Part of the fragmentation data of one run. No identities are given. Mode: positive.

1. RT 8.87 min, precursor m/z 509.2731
| m/z | rel. int. |
|---|---|
| 105.0716 | 4 |
| 121.0601 | 4 |
| 124.0398 | 4 |
| 131.0919 | 5 |
| 159.1123 | 7 |
| 169.0561 | 4 |
| 193.1236 | 4 |
| 217.1166 | 4 |
| 227.1193 | 4 |
| 256.2638 | 6 |
| 283.2648 | 5 |
| 294.1753 | 5 |
| 305.2084 | 4 |
| 332.0531 | 4 |
| 390.2776 | 5 |
| 453.2158 | 6 |
| 463.2346 | 4 |
| 509.2767 | 100 |

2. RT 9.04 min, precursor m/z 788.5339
| m/z | rel. int. |
|---|---|
| 89.0657 | 39 |
| 103.0799 | 23 |
| 117.0953 | 13 |
| 129.0931 | 16 |
| 131.1089 | 15 |
| 133.0883 | 61 |
| 143.1058 | 13 |
| 145.1255 | 26 |
| 147.1030 | 63 |
| 159.1381 | 13 |
| 161.1181 | 22 |
| 171.1080 | 13 |
| 173.1190 | 14 |
| 177.1099 | 38 |
| 184.0756 | 56 |
| 191.1297 | 100 |
| 203.1659 | 18 |
| 205.1445 | 43 |
| 235.1547 | 35 |
| 249.1716 | 26 |
| 263.1836 | 19 |
| 605.5490 | 26 |

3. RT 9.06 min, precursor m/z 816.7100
| m/z | rel. int. |
|---|---|
| 103.0785 | 6 |
| 133.0895 | 14 |
| 145.0882 | 3 |
| 145.1234 | 4 |
| 147.1043 | 11 |
| 161.1205 | 4 |
| 177.1124 | 13 |
| 184.0745 | 100 |
| 185.0772 | 10 |
| 187.1167 | 3 |
| 189.1134 | 3 |
| 191.1293 | 12 |
| 194.1242 | 3 |
| 195.1157 | 3 |
| 199.0971 | 5 |
| 205.1458 | 6 |
| 208.0003 | 3 |
| 227.1247 | 3 |
| 235.1552 | 6 |
| 293.1959 | 3 |
| 345.1831 | 4 |
| 385.2272 | 4 |

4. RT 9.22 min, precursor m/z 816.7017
| m/z | rel. int. |
|---|---|
| 101.0680 | 13 |
| 101.1006 | 7 |
| 103.0791 | 8 |
| 117.0966 | 10 |
| 129.0943 | 10 |
| 133.0893 | 37 |
| 134.0934 | 10 |
| 143.1073 | 7 |
| 147.1035 | 42 |
| 177.1121 | 34 |
| 182.1248 | 7 |
| 184.0732 | 100 |
| 191.1279 | 22 |
| 193.1320 | 7 |
| 199.0945 | 7 |
| 202.1182 | 7 |
| 205.1437 | 20 |
| 219.1567 | 9 |
| 235.1546 | 9 |
| 307.2137 | 13 |
| 315.1761 | 9 |
| 474.2939 | 7 |

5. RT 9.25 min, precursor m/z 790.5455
| m/z | rel. int. |
|---|---|
| 87.0478 | 14 |
| 89.0656 | 24 |
| 131.1072 | 22 |
| 133.0886 | 100 |
| 143.1117 | 17 |
| 145.1249 | 35 |
| 147.1036 | 67 |
| 158.0928 | 15 |
| 159.1377 | 20 |
| 177.1151 | 68 |
| 184.0739 | 52 |
| 191.1302 | 73 |
| 199.0908 | 17 |
| 205.1430 | 55 |
| 206.1500 | 23 |
| 209.1272 | 17 |
| 210.1293 | 13 |
| 235.1514 | 20 |
| 263.1792 | 13 |
| 279.1855 | 14 |
| 403.2378 | 16 |
| 605.5504 | 51 |

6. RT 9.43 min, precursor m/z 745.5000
| m/z | rel. int. |
|---|---|
| 89.0656 | 20 |
| 103.0803 | 15 |
| 117.0944 | 14 |
| 129.0940 | 23 |
| 133.0899 | 34 |
| 145.1234 | 11 |
| 147.1036 | 30 |
| 159.1385 | 15 |
| 161.1203 | 13 |
| 175.1327 | 17 |
| 177.1139 | 48 |
| 191.1296 | 100 |
| 199.0936 | 14 |
| 205.1441 | 44 |
| 206.1432 | 12 |
| 213.1068 | 18 |
| 216.1371 | 12 |
| 231.1443 | 14 |
| 235.1501 | 14 |
| 236.1550 | 11 |
| 270.9770 | 12 |
| 351.2396 | 11 |

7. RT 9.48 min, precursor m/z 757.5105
| m/z | rel. int. |
|---|---|
| 89.0638 | 25 |
| 101.0647 | 21 |
| 103.0799 | 22 |
| 117.0911 | 23 |
| 133.0894 | 100 |
| 145.1251 | 21 |
| 147.1020 | 56 |
| 159.1389 | 19 |
| 165.1034 | 25 |
| 175.1342 | 20 |
| 177.1129 | 77 |
| 180.1078 | 21 |
| 186.1245 | 36 |
| 191.1266 | 65 |
| 199.0969 | 17 |
| 205.1444 | 55 |
| 215.1483 | 22 |
| 219.1589 | 17 |
| 221.1421 | 27 |
| 249.1676 | 28 |
| 359.2023 | 17 |
| 757.5009 | 18 |

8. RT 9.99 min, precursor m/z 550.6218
| m/z | rel. int. |
|---|---|
| 103.0206 | 9 |
| 135.0034 | 6 |
| 149.1389 | 7 |
| 158.9617 | 8 |
| 164.0593 | 7 |
| 240.9162 | 6 |
| 298.3396 | 12 |
| 437.2632 | 5 |
| 550.6224 | 100 |

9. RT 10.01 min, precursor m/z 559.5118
| m/z | rel. int. |
|---|---|
| 119.0114 | 5 |
| 135.0060 | 23 |
| 143.0546 | 5 |
| 158.9666 | 7 |
| 175.0432 | 6 |
| 184.8944 | 5 |
| 190.0799 | 6 |
| 198.9841 | 5 |
| 216.9288 | 9 |
| 218.9216 | 8 |
| 240.9207 | 21 |
| 262.8993 | 6 |
| 308.9077 | 6 |
| 330.8831 | 9 |
| 400.8546 | 5 |
| 557.4258 | 9 |
| 559.5115 | 100 |

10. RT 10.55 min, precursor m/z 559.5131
| m/z | rel. int. |
|---|---|
| 90.9836 | 5 |
| 95.0926 | 4 |
| 124.0493 | 4 |
| 135.0047 | 9 |
| 150.9358 | 5 |
| 158.9656 | 6 |
| 163.0504 | 4 |
| 175.0341 | 6 |
| 193.0879 | 4 |
| 216.9202 | 6 |
| 226.9544 | 4 |
| 240.9252 | 6 |
| 242.9134 | 7 |
| 247.0900 | 5 |
| 267.1209 | 4 |
| 308.8990 | 5 |
| 332.2099 | 4 |
| 398.8635 | 4 |
| 405.2154 | 5 |
| 432.3896 | 5 |
| 557.4908 | 5 |
| 559.5130 | 100 |

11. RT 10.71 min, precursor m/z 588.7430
| m/z | rel. int. |
|---|---|
| 117.0924 | 24 |
| 123.0462 | 23 |
| 135.0069 | 100 |
| 157.1046 | 27 |
| 186.1237 | 30 |
| 216.9246 | 33 |
| 226.9486 | 47 |
| 244.1664 | 22 |
| 270.9782 | 59 |
| 273.1872 | 35 |
| 313.1935 | 31 |
| 315.0015 | 81 |
| 316.0068 | 21 |
| 389.2487 | 34 |
| 390.2552 | 22 |
| 447.2890 | 73 |
| 448.2900 | 28 |
| 505.3301 | 41 |
| 563.3687 | 33 |
| 585.5010 | 20 |
| 585.5497 | 25 |
| 586.4908 | 21 |

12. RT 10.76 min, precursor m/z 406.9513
| m/z | rel. int. |
|---|---|
| 123.0468 | 16 |
| 133.0685 | 4 |
| 134.0237 | 5 |
| 135.0059 | 100 |
| 147.0052 | 4 |
| 158.9717 | 5 |
| 165.0824 | 5 |
| 179.1084 | 4 |
| 180.1071 | 4 |
| 181.0784 | 5 |
| 200.9498 | 7 |
| 202.9861 | 8 |
| 203.0258 | 5 |
| 209.0788 | 6 |
| 235.1420 | 5 |
| 251.1239 | 7 |
| 279.1519 | 4 |
| 295.1513 | 5 |
| 307.1178 | 5 |
| 321.1115 | 5 |
| 346.2516 | 4 |
| 347.2168 | 4 |

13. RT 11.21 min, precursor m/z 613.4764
| m/z | rel. int. |
|---|---|
| 121.0695 | 3 |
| 135.0048 | 14 |
| 153.0530 | 4 |
| 195.0944 | 4 |
| 202.9967 | 3 |
| 204.0425 | 4 |
| 207.0991 | 3 |
| 218.9155 | 3 |
| 227.9552 | 3 |
| 237.1121 | 6 |
| 239.1026 | 5 |
| 263.1213 | 3 |
| 269.1272 | 3 |
| 270.9757 | 15 |
| 282.2787 | 4 |
| 283.2573 | 4 |
| 287.0763 | 3 |
| 399.2040 | 4 |
| 433.1611 | 3 |
| 485.3658 | 3 |
| 611.3302 | 3 |
| 613.4789 | 100 |

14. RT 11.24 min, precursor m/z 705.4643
| m/z | rel. int. |
|---|---|
| 139.0798 | 6 |
| 147.1020 | 7 |
| 158.9672 | 6 |
| 162.0519 | 6 |
| 171.0706 | 6 |
| 187.1155 | 8 |
| 195.0991 | 8 |
| 199.1009 | 11 |
| 200.9554 | 8 |
| 226.9251 | 6 |
| 226.9522 | 69 |
| 227.9561 | 9 |
| 235.1509 | 7 |
| 270.9753 | 7 |
| 329.1862 | 10 |
| 331.2480 | 6 |
| 362.9193 | 14 |
| 445.2626 | 8 |
| 505.3258 | 7 |
| 637.4758 | 100 |
| 638.4767 | 31 |
| 663.4471 | 8 |

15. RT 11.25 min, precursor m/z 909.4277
| m/z | rel. int. |
|---|---|
| 103.0796 | 4 |
| 117.0846 | 6 |
| 121.1071 | 5 |
| 133.0910 | 4 |
| 135.0092 | 6 |
| 147.1042 | 7 |
| 158.9654 | 11 |
| 205.1581 | 4 |
| 219.1532 | 4 |
| 226.9502 | 100 |
| 231.1368 | 5 |
| 237.1103 | 9 |
| 294.9290 | 7 |
| 323.1461 | 5 |
| 362.9259 | 12 |
| 430.9091 | 9 |
| 430.9970 | 5 |
| 431.9204 | 6 |
| 498.9080 | 9 |
| 566.8836 | 5 |
| 613.4839 | 5 |
| 637.4799 | 12 |

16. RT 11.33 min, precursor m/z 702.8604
| m/z | rel. int. |
|---|---|
| 87.0508 | 7 |
| 133.0890 | 11 |
| 154.0602 | 8 |
| 158.9686 | 19 |
| 170.9600 | 6 |
| 174.0170 | 9 |
| 175.1331 | 10 |
| 181.0907 | 8 |
| 226.9541 | 100 |
| 228.9566 | 9 |
| 270.9784 | 9 |
| 283.1826 | 7 |
| 294.9417 | 7 |
| 311.1622 | 8 |
| 331.1966 | 6 |
| 362.9321 | 10 |
| 364.1785 | 7 |
| 381.1859 | 7 |
| 408.7615 | 7 |
| 505.3315 | 9 |
| 563.3747 | 7 |
| 570.3679 | 8 |

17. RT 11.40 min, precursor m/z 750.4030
| m/z | rel. int. |
|---|---|
| 89.0620 | 7 |
| 103.0803 | 5 |
| 144.0837 | 6 |
| 175.1341 | 8 |
| 186.1252 | 6 |
| 191.1290 | 6 |
| 200.9529 | 8 |
| 203.1659 | 6 |
| 213.1098 | 11 |
| 216.9250 | 10 |
| 226.9533 | 12 |
| 270.9781 | 15 |
| 364.9885 | 6 |
| 505.3293 | 8 |
| 577.3720 | 5 |
| 621.4269 | 5 |
| 679.4655 | 6 |
| 709.3801 | 100 |
| 710.3810 | 65 |
| 711.3816 | 58 |
| 712.3795 | 26 |
| 713.3872 | 7 |

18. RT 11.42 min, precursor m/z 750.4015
| m/z | rel. int. |
|---|---|
| 117.0927 | 6 |
| 133.0906 | 6 |
| 147.0066 | 6 |
| 169.0848 | 6 |
| 173.1009 | 6 |
| 177.1135 | 8 |
| 191.1235 | 9 |
| 213.1029 | 6 |
| 226.9532 | 8 |
| 235.1497 | 6 |
| 270.9777 | 20 |
| 271.9796 | 4 |
| 341.0174 | 4 |
| 389.2418 | 8 |
| 447.2866 | 6 |
| 491.2703 | 4 |
| 554.3531 | 5 |
| 709.3868 | 100 |
| 710.3885 | 45 |
| 711.3810 | 59 |
| 712.3952 | 7 |
| 737.5004 | 5 |

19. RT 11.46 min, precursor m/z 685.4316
| m/z | rel. int. |
|---|---|
| 123.0451 | 9 |
| 135.0063 | 14 |
| 147.1011 | 6 |
| 158.9617 | 11 |
| 169.0866 | 6 |
| 181.0868 | 7 |
| 193.0357 | 7 |
| 195.0968 | 6 |
| 222.1219 | 6 |
| 226.9533 | 10 |
| 237.1074 | 13 |
| 265.0555 | 7 |
| 267.1219 | 7 |
| 270.9713 | 6 |
| 325.1556 | 8 |
| 330.1873 | 6 |
| 411.2030 | 8 |
| 477.2222 | 6 |
| 483.3793 | 6 |
| 625.5804 | 7 |
| 683.3899 | 7 |
| 685.4323 | 100 |

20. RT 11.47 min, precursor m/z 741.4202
| m/z | rel. int. |
|---|---|
| 133.0930 | 7 |
| 147.1034 | 7 |
| 176.0727 | 6 |
| 187.1193 | 5 |
| 199.1037 | 6 |
| 200.1433 | 7 |
| 226.9540 | 10 |
| 249.1570 | 6 |
| 271.8389 | 6 |
| 273.0348 | 5 |
| 295.1131 | 5 |
| 295.1502 | 5 |
| 325.2093 | 7 |
| 398.2359 | 6 |
| 403.2768 | 8 |
| 423.1874 | 5 |
| 574.3743 | 6 |
| 605.4465 | 100 |
| 606.3878 | 5 |
| 606.4517 | 34 |
| 607.4606 | 7 |
| 739.6616 | 6 |

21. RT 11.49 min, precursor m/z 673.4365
| m/z | rel. int. |
|---|---|
| 135.0042 | 5 |
| 137.0909 | 5 |
| 175.1315 | 6 |
| 181.0857 | 6 |
| 184.9876 | 5 |
| 199.0634 | 5 |
| 200.9614 | 9 |
| 205.1322 | 5 |
| 279.1505 | 4 |
| 283.1189 | 4 |
| 296.9576 | 5 |
| 324.9033 | 5 |
| 349.2583 | 5 |
| 351.2170 | 5 |
| 400.3206 | 4 |
| 431.2676 | 5 |
| 501.4532 | 4 |
| 605.3560 | 7 |
| 605.4485 | 100 |
| 606.4531 | 50 |
| 607.4481 | 10 |
| 629.3381 | 5 |

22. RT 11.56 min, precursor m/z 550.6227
| m/z | rel. int. |
|---|---|
| 97.0662 | 4 |
| 135.0003 | 5 |
| 151.0742 | 5 |
| 181.0794 | 4 |
| 191.0319 | 9 |
| 236.0965 | 4 |
| 252.2602 | 5 |
| 282.2855 | 4 |
| 291.1550 | 4 |
| 298.3484 | 6 |
| 299.3397 | 4 |
| 349.1978 | 4 |
| 412.2002 | 4 |
| 505.2614 | 4 |
| 550.6235 | 100 |

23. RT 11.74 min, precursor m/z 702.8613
| m/z | rel. int. |
|---|---|
| 122.0202 | 7 |
| 129.1004 | 8 |
| 158.9670 | 29 |
| 161.0211 | 13 |
| 161.1266 | 7 |
| 179.1044 | 8 |
| 181.0170 | 7 |
| 209.0811 | 7 |
| 221.1471 | 7 |
| 226.9520 | 100 |
| 227.1223 | 7 |
| 294.9376 | 8 |
| 362.9248 | 11 |
| 403.2161 | 7 |
| 421.2277 | 7 |
| 432.9731 | 8 |
| 447.2961 | 7 |
| 499.3747 | 7 |
| 589.2261 | 7 |
| 622.3096 | 7 |
| 681.4437 | 8 |
| 699.5860 | 7 |

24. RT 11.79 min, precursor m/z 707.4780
| m/z | rel. int. |
|---|---|
| 89.0659 | 5 |
| 135.0057 | 10 |
| 189.0603 | 3 |
| 191.0292 | 4 |
| 191.1087 | 4 |
| 199.0880 | 7 |
| 213.1080 | 3 |
| 285.0667 | 4 |
| 299.0164 | 3 |
| 301.1158 | 4 |
| 303.2399 | 5 |
| 311.1440 | 4 |
| 333.1808 | 4 |
| 339.1441 | 3 |
| 360.2484 | 5 |
| 391.1874 | 4 |
| 517.3384 | 3 |
| 607.3847 | 3 |
| 639.4948 | 100 |
| 640.4236 | 5 |
| 640.4913 | 31 |
| 641.5016 | 12 |

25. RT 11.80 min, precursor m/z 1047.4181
| m/z | rel. int. |
|---|---|
| 132.1066 | 5 |
| 197.0821 | 4 |
| 197.1172 | 5 |
| 226.9497 | 100 |
| 294.9406 | 14 |
| 362.9244 | 31 |
| 363.9184 | 7 |
| 385.1809 | 7 |
| 430.9152 | 24 |
| 960.6160 | 5 |

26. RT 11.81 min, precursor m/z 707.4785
| m/z | rel. int. |
|---|---|
| 169.0778 | 2 |
| 193.0853 | 2 |
| 211.0394 | 2 |
| 251.1177 | 2 |
| 257.0395 | 2 |
| 303.2287 | 4 |
| 337.2726 | 2 |
| 359.2570 | 3 |
| 389.2631 | 2 |
| 422.2086 | 2 |
| 504.2741 | 2 |
| 551.3325 | 3 |
| 607.3832 | 3 |
| 639.4960 | 100 |
| 640.4989 | 36 |
| 641.4977 | 12 |
| 663.4464 | 2 |
| 707.4886 | 2 |

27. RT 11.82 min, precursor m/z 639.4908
| m/z | rel. int. |
|---|---|
| 90.9802 | 7 |
| 135.0054 | 7 |
| 137.0583 | 8 |
| 163.0002 | 8 |
| 177.0889 | 6 |
| 188.9324 | 6 |
| 205.1623 | 6 |
| 226.9518 | 8 |
| 279.1261 | 8 |
| 282.1349 | 7 |
| 283.2673 | 6 |
| 284.2650 | 9 |
| 311.2876 | 13 |
| 312.1537 | 6 |
| 313.3076 | 6 |
| 337.2679 | 15 |
| 351.2190 | 9 |
| 353.1656 | 7 |
| 359.2527 | 20 |
| 360.2573 | 6 |
| 396.1977 | 6 |
| 639.4913 | 100 |

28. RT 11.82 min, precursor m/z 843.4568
| m/z | rel. int. |
|---|---|
| 89.0691 | 3 |
| 90.9820 | 10 |
| 153.0699 | 2 |
| 158.9661 | 79 |
| 175.1336 | 3 |
| 179.1188 | 3 |
| 191.1277 | 3 |
| 199.0902 | 3 |
| 203.0204 | 2 |
| 226.9513 | 100 |
| 227.1282 | 3 |
| 227.9583 | 7 |
| 228.9533 | 3 |
| 237.1057 | 4 |
| 243.1286 | 2 |
| 245.1517 | 3 |
| 253.1156 | 2 |
| 257.1558 | 2 |
| 270.9843 | 4 |
| 311.0093 | 2 |
| 349.1953 | 3 |
| 639.4968 | 3 |

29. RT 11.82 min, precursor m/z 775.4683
| m/z | rel. int. |
|---|---|
| 89.0650 | 3 |
| 124.0896 | 2 |
| 133.0910 | 4 |
| 145.1264 | 3 |
| 158.9653 | 3 |
| 161.0229 | 3 |
| 178.1170 | 2 |
| 197.0832 | 2 |
| 206.1366 | 2 |
| 222.1569 | 3 |
| 226.9549 | 5 |
| 270.9932 | 2 |
| 273.1851 | 2 |
| 303.2432 | 3 |
| 337.2541 | 2 |
| 398.1902 | 3 |
| 605.3939 | 2 |
| 639.4927 | 100 |
| 640.4354 | 4 |
| 640.4958 | 51 |
| 641.5178 | 11 |
| 642.5029 | 4 |

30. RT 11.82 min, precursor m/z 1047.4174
| m/z | rel. int. |
|---|---|
| 157.1201 | 7 |
| 158.9721 | 9 |
| 161.0197 | 7 |
| 166.0596 | 6 |
| 179.0957 | 5 |
| 226.9512 | 100 |
| 227.9506 | 5 |
| 252.0544 | 6 |
| 254.9847 | 7 |
| 294.9427 | 26 |
| 354.9942 | 5 |
| 362.9253 | 82 |
| 363.9283 | 16 |
| 370.0168 | 5 |
| 428.2376 | 6 |
| 430.9086 | 35 |
| 431.9179 | 7 |
| 737.4930 | 6 |

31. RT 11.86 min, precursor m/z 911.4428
| m/z | rel. int. |
|---|---|
| 158.9672 | 12 |
| 226.9512 | 100 |
| 294.9347 | 9 |
| 295.1494 | 3 |
| 639.4918 | 11 |
| 640.5014 | 3 |

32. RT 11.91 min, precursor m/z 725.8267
| m/z | rel. int. |
|---|---|
| 117.0971 | 5 |
| 157.1326 | 5 |
| 159.1423 | 5 |
| 175.1357 | 7 |
| 186.1234 | 12 |
| 193.1301 | 7 |
| 215.1454 | 5 |
| 233.1756 | 9 |
| 270.9856 | 7 |
| 285.1649 | 4 |
| 314.2035 | 4 |
| 315.0052 | 5 |
| 340.1857 | 4 |
| 369.1811 | 7 |
| 407.2137 | 5 |
| 409.7716 | 5 |
| 438.2857 | 7 |
| 447.2821 | 10 |
| 679.4771 | 9 |
| 685.4326 | 100 |
| 686.4316 | 46 |
| 687.4363 | 7 |

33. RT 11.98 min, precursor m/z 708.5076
| m/z | rel. int. |
|---|---|
| 135.0082 | 8 |
| 155.0822 | 6 |
| 158.9676 | 9 |
| 226.9504 | 8 |
| 295.1548 | 6 |
| 305.1389 | 6 |
| 437.2509 | 8 |
| 495.2639 | 59 |
| 496.2676 | 16 |
| 497.2790 | 8 |
| 551.3274 | 85 |
| 552.2419 | 6 |
| 552.3282 | 17 |
| 607.3256 | 7 |
| 607.3879 | 100 |
| 608.3900 | 33 |
| 609.4006 | 6 |
| 639.4924 | 42 |
| 640.5026 | 21 |
| 663.4501 | 65 |
| 664.4542 | 26 |
| 666.4615 | 6 |

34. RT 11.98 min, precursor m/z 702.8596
| m/z | rel. int. |
|---|---|
| 99.0776 | 6 |
| 147.1021 | 6 |
| 158.9685 | 12 |
| 162.0498 | 11 |
| 193.0859 | 6 |
| 226.9507 | 100 |
| 243.9409 | 6 |
| 255.1155 | 6 |
| 283.1282 | 6 |
| 294.9418 | 9 |
| 296.9874 | 5 |
| 333.2191 | 6 |
| 352.1829 | 6 |
| 362.9312 | 16 |
| 395.1667 | 6 |
| 457.0823 | 7 |
| 503.1426 | 6 |
| 567.0432 | 6 |
| 575.5344 | 6 |
| 639.4831 | 6 |
| 665.4825 | 6 |
| 699.6021 | 6 |

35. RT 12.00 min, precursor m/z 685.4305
| m/z | rel. int. |
|---|---|
| 496.2636 | 1 |
| 685.4330 | 100 |

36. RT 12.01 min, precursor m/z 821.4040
| m/z | rel. int. |
|---|---|
| 177.1134 | 6 |
| 191.1303 | 6 |
| 193.1361 | 5 |
| 199.1000 | 5 |
| 226.9572 | 7 |
| 230.1225 | 6 |
| 249.1073 | 6 |
| 315.1822 | 6 |
| 323.1401 | 8 |
| 342.1890 | 5 |
| 349.2260 | 5 |
| 383.2332 | 5 |
| 424.8833 | 5 |
| 425.2274 | 5 |
| 430.9153 | 6 |
| 449.1043 | 5 |
| 465.1818 | 5 |
| 620.4649 | 6 |
| 685.3369 | 5 |
| 685.4332 | 100 |
| 686.4419 | 40 |
| 687.4290 | 12 |

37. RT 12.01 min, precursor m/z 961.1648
| m/z | rel. int. |
|---|---|
| 117.0921 | 12 |
| 129.0891 | 5 |
| 158.9720 | 5 |
| 195.1027 | 10 |
| 226.9488 | 63 |
| 264.1785 | 5 |
| 279.1065 | 6 |
| 294.9370 | 29 |
| 295.1497 | 100 |
| 296.1541 | 33 |
| 297.1253 | 15 |
| 297.1646 | 18 |
| 298.9760 | 6 |
| 299.1329 | 11 |
| 301.1143 | 8 |
| 302.1992 | 5 |
| 302.2685 | 9 |
| 303.1469 | 9 |
| 362.9207 | 5 |
| 429.2509 | 5 |
| 685.4351 | 14 |
| 686.4247 | 6 |

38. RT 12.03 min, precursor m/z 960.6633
| m/z | rel. int. |
|---|---|
| 117.0901 | 5 |
| 157.1238 | 9 |
| 226.9527 | 60 |
| 293.1417 | 6 |
| 294.9376 | 41 |
| 295.1161 | 17 |
| 295.1503 | 100 |
| 296.1145 | 7 |
| 296.1538 | 17 |
| 297.0944 | 7 |
| 297.1385 | 8 |
| 297.1660 | 11 |
| 298.1758 | 5 |
| 298.3399 | 5 |
| 299.1405 | 6 |
| 301.1310 | 6 |
| 491.3568 | 5 |
| 685.4254 | 7 |
| 686.4288 | 5 |
| 753.4269 | 5 |
| 897.7673 | 5 |
| 957.6565 | 5 |

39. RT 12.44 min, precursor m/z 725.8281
| m/z | rel. int. |
|---|---|
| 115.0868 | 5 |
| 117.0974 | 5 |
| 191.1326 | 4 |
| 200.0978 | 4 |
| 226.9511 | 6 |
| 233.1759 | 5 |
| 237.1170 | 4 |
| 238.1133 | 5 |
| 251.1228 | 4 |
| 295.1512 | 6 |
| 309.1389 | 7 |
| 313.1975 | 5 |
| 369.1755 | 5 |
| 419.2744 | 5 |
| 481.2270 | 4 |
| 513.2996 | 4 |
| 564.3820 | 4 |
| 669.3176 | 4 |
| 685.3766 | 6 |
| 685.4420 | 100 |
| 686.4451 | 53 |
| 687.4578 | 15 |

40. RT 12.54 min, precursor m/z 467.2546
| m/z | rel. int. |
|---|---|
| 123.0445 | 48 |
| 135.0067 | 100 |
| 137.0612 | 24 |
| 158.9684 | 36 |
| 165.0959 | 20 |
| 176.0692 | 21 |
| 181.0863 | 22 |
| 193.0846 | 38 |
| 195.1008 | 43 |
| 197.0806 | 29 |
| 209.0776 | 23 |
| 223.0942 | 24 |
| 235.1334 | 33 |
| 237.1130 | 56 |
| 270.9797 | 35 |
| 277.1429 | 22 |
| 279.1621 | 19 |
| 295.1536 | 51 |
| 335.1848 | 22 |
| 465.2452 | 43 |
| 465.2894 | 22 |
| 467.2578 | 39 |

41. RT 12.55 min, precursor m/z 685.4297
| m/z | rel. int. |
|---|---|
| 101.0649 | 4 |
| 177.1185 | 5 |
| 193.0938 | 6 |
| 209.0816 | 5 |
| 226.9563 | 4 |
| 233.0431 | 4 |
| 271.0840 | 4 |
| 279.0881 | 4 |
| 295.1557 | 3 |
| 296.0105 | 4 |
| 301.1283 | 5 |
| 311.1436 | 5 |
| 336.1041 | 4 |
| 339.1712 | 3 |
| 360.2005 | 4 |
| 481.2308 | 3 |
| 484.2561 | 3 |
| 502.7920 | 3 |
| 685.4391 | 100 |

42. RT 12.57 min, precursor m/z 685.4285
| m/z | rel. int. |
|---|---|
| 103.0170 | 76 |
| 124.0624 | 95 |
| 135.0125 | 66 |
| 151.0764 | 86 |
| 179.1046 | 71 |
| 181.0831 | 68 |
| 193.0835 | 68 |
| 217.0918 | 68 |
| 218.0781 | 65 |
| 251.0602 | 67 |
| 251.1395 | 68 |
| 259.0134 | 64 |
| 267.1201 | 63 |
| 293.1382 | 98 |
| 309.1643 | 92 |
| 323.1499 | 63 |
| 328.1419 | 67 |
| 343.1118 | 65 |
| 343.2169 | 71 |
| 381.1891 | 64 |
| 393.1202 | 63 |
| 683.6388 | 100 |

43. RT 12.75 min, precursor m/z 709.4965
| m/z | rel. int. |
|---|---|
| 135.0095 | 8 |
| 137.0577 | 6 |
| 181.0847 | 11 |
| 226.9519 | 12 |
| 237.1141 | 9 |
| 251.1309 | 5 |
| 298.9767 | 7 |
| 303.2275 | 7 |
| 339.2855 | 6 |
| 359.1889 | 6 |
| 361.2673 | 6 |
| 367.2059 | 5 |
| 379.1346 | 5 |
| 395.0747 | 6 |
| 409.2052 | 7 |
| 438.2192 | 5 |
| 495.2623 | 8 |
| 551.3289 | 18 |
| 641.4600 | 9 |
| 641.5098 | 100 |
| 642.5180 | 33 |
| 643.5431 | 9 |

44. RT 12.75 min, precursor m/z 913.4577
| m/z | rel. int. |
|---|---|
| 90.9818 | 5 |
| 147.0038 | 5 |
| 158.9691 | 18 |
| 160.1455 | 4 |
| 177.1216 | 4 |
| 205.0338 | 4 |
| 209.0785 | 5 |
| 226.9525 | 100 |
| 227.2006 | 5 |
| 227.9549 | 11 |
| 227.9989 | 4 |
| 230.9897 | 4 |
| 239.9902 | 5 |
| 249.1121 | 8 |
| 270.9815 | 8 |
| 294.9460 | 6 |
| 295.0472 | 5 |
| 335.1862 | 5 |
| 337.1550 | 4 |
| 389.2082 | 4 |
| 641.5214 | 4 |
| 847.7068 | 5 |

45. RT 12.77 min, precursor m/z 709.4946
| m/z | rel. int. |
|---|---|
| 123.0431 | 5 |
| 132.1017 | 6 |
| 135.0053 | 6 |
| 177.1130 | 6 |
| 209.0773 | 6 |
| 279.1840 | 5 |
| 294.0998 | 5 |
| 298.9652 | 5 |
| 303.2225 | 7 |
| 309.1300 | 6 |
| 349.1715 | 5 |
| 351.1735 | 7 |
| 361.2651 | 6 |
| 419.8729 | 5 |
| 435.0277 | 5 |
| 551.3286 | 6 |
| 641.4477 | 7 |
| 641.5107 | 100 |
| 642.5166 | 34 |
| 643.5129 | 8 |
| 643.5573 | 10 |
| 664.4566 | 7 |

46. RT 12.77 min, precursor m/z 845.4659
| m/z | rel. int. |
|---|---|
| 90.9808 | 23 |
| 99.0869 | 4 |
| 141.0576 | 4 |
| 143.0464 | 4 |
| 158.9650 | 49 |
| 177.0930 | 6 |
| 179.1155 | 4 |
| 182.1820 | 5 |
| 205.1487 | 4 |
| 226.9514 | 100 |
| 247.1580 | 5 |
| 267.1176 | 5 |
| 268.9625 | 5 |
| 271.1224 | 4 |
| 303.1183 | 6 |
| 409.2244 | 5 |
| 470.1295 | 4 |
| 690.5547 | 5 |
| 724.4702 | 4 |

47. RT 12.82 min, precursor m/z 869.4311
| m/z | rel. int. |
|---|---|
| 101.0656 | 8 |
| 101.0998 | 6 |
| 135.0085 | 8 |
| 157.0880 | 5 |
| 158.9626 | 19 |
| 163.0012 | 6 |
| 167.0702 | 6 |
| 204.1758 | 12 |
| 208.0424 | 6 |
| 221.1786 | 8 |
| 226.9523 | 100 |
| 227.9584 | 7 |
| 230.0452 | 6 |
| 237.1472 | 7 |
| 256.9586 | 6 |
| 294.9361 | 13 |
| 323.1464 | 6 |
| 389.2076 | 8 |
| 496.9423 | 7 |
| 531.2316 | 7 |
| 597.4806 | 8 |
| 651.4242 | 6 |

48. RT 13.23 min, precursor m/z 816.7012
| m/z | rel. int. |
|---|---|
| 115.0735 | 6 |
| 123.0488 | 5 |
| 133.0856 | 12 |
| 135.0045 | 4 |
| 184.0748 | 100 |
| 186.0819 | 5 |
| 205.1472 | 4 |
| 207.1417 | 4 |
| 207.9980 | 5 |
| 226.9543 | 17 |
| 257.1284 | 4 |
| 263.1776 | 6 |
| 274.1093 | 4 |
| 280.1615 | 6 |
| 329.1843 | 4 |
| 333.2137 | 4 |
| 362.9277 | 4 |
| 366.7011 | 4 |
| 541.8228 | 5 |
| 548.8569 | 4 |
| 679.9879 | 4 |
| 816.7053 | 11 |

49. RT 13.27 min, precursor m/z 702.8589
| m/z | rel. int. |
|---|---|
| 158.9659 | 16 |
| 200.9532 | 4 |
| 226.9508 | 100 |
| 227.9540 | 4 |
| 294.9375 | 6 |
| 362.9226 | 12 |
| 430.9151 | 6 |

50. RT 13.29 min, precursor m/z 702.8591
| m/z | rel. int. |
|---|---|
| 90.9815 | 3 |
| 158.9663 | 14 |
| 226.9511 | 100 |
| 227.9538 | 4 |
| 294.9412 | 8 |
| 362.8589 | 2 |
| 362.9230 | 21 |
| 430.9104 | 9 |
| 498.9023 | 2 |

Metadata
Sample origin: Mus musculus
Acquired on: maXis 4G
Sample: treatment: taurocholic acid gavage; extract: methanol-water (7:3); time: time point 2; material: feces
Project: Bile acids gavage experiment
